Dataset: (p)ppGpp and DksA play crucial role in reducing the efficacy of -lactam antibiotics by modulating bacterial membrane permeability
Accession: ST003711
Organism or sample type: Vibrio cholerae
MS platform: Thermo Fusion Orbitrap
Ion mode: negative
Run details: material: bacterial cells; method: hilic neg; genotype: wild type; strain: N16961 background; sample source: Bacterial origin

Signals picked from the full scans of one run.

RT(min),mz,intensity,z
3.89,404.7680,4.0e4,-
3.89,623.1945,3.1e4,1
3.89,480.6979,2.7e4,-
3.89,440.8803,1.9e4,-
3.89,356.9480,1.3e4,-
3.89,630.5605,1.0e4,-
3.89,702.6313,1.0e4,-
3.89,373.9585,8.8e3,-
3.89,346.9283,8.6e3,-
3.89,234.1582,8.0e3,-
3.89,431.7870,7.6e3,-
3.89,387.9743,6.1e3,-
3.89,85.0042,6.1e3,-
3.89,259.9036,5.5e3,-
3.89,374.8174,5.5e3,-
3.89,213.1245,5.0e3,-
3.92,173.0091,6.0e4,-
3.92,102.0276,6.0e4,-
3.92,200.9497,2.6e4,-
3.92,390.7913,2.3e4,-
3.92,334.8303,2.2e4,-
3.92,478.7006,1.6e4,-
3.92,260.8981,1.2e4,-
3.92,392.7887,1.1e4,-
3.92,93.0456,1.0e4,-
3.92,389.9332,8.9e3,-
3.92,95.0249,7.0e3,-
3.92,482.8316,7.0e3,-
3.92,579.7880,6.6e3,-
3.92,268.9299,5.9e3,-
3.95,147.0183,3.9e4,-
3.95,244.9396,3.3e4,-
3.95,314.8615,3.2e4,-
3.95,410.9695,2.2e4,-
3.95,388.7940,1.9e4,-
3.95,327.0949,1.6e4,-
3.95,464.8596,1.5e4,-
3.95,250.9577,9.4e3,-
3.95,688.6549,9.2e3,-
3.95,778.5615,9.1e3,-
3.95,762.5877,9.0e3,-
3.95,760.5902,8.3e3,-
3.95,364.9086,7.8e3,-
3.95,344.1829,6.5e3,-
3.95,242.9914,6.3e3,-
3.95,505.8553,6.2e3,-
3.95,834.5229,6.0e3,-
3.95,446.8884,5.9e3,-
3.98,313.0179,4.0e4,-
3.98,588.8813,3.5e4,1
3.98,552.7689,3.3e4,-
3.98,245.9659,2.9e4,-
3.98,572.9072,2.3e4,-
3.98,626.8372,1.9e4,-
3.98,612.7247,1.6e4,-
3.98,626.7016,1.5e4,-
3.98,610.7276,1.2e4,-
3.98,516.8104,1.2e4,-
3.98,624.8582,1.0e4,-
3.98,704.6290,9.3e3,-
3.98,756.8845,8.9e3,-
3.98,359.8519,8.8e3,-
3.98,342.8617,8.7e3,-
3.98,700.7698,8.2e3,-
3.98,353.9535,8.1e3,-
3.98,318.8561,8.0e3,-
3.98,834.6586,7.6e3,-
3.98,144.9924,7.5e3,-
3.98,145.0363,7.3e3,-
3.98,178.0438,6.3e3,-
3.98,144.0301,6.2e3,-
3.98,646.8398,5.9e3,-
3.98,124.0402,5.6e3,-
3.98,522.8182,5.1e3,-
3.98,836.6561,5.1e3,-
4.01,240.9289,5.8e4,-
4.01,550.9254,5.2e4,1
4.01,406.7653,4.4e4,-
4.01,166.9961,4.0e4,-
4.01,266.9317,3.6e4,-
4.01,283.9218,2.3e4,-
4.01,628.6988,1.8e4,-
4.01,512.9693,1.8e4,-
4.01,514.8130,1.6e4,-
4.01,734.9032,1.5e4,-
4.01,556.7637,1.3e4,-
4.01,610.8633,1.3e4,-
4.01,340.8642,1.3e4,-
4.01,229.9919,1.3e4,-
4.01,630.6964,1.2e4,-
4.01,305.8560,1.2e4,-
4.01,307.8530,1.1e4,-
4.01,686.6574,1.1e4,-
4.01,662.8141,9.4e3,-
4.01,664.8114,8.8e3,-
4.01,264.9734,8.3e3,-
4.01,390.9279,7.9e3,-
4.01,718.9290,7.1e3,-
4.01,350.8931,5.5e3,-
4.01,520.8210,5.4e3,-
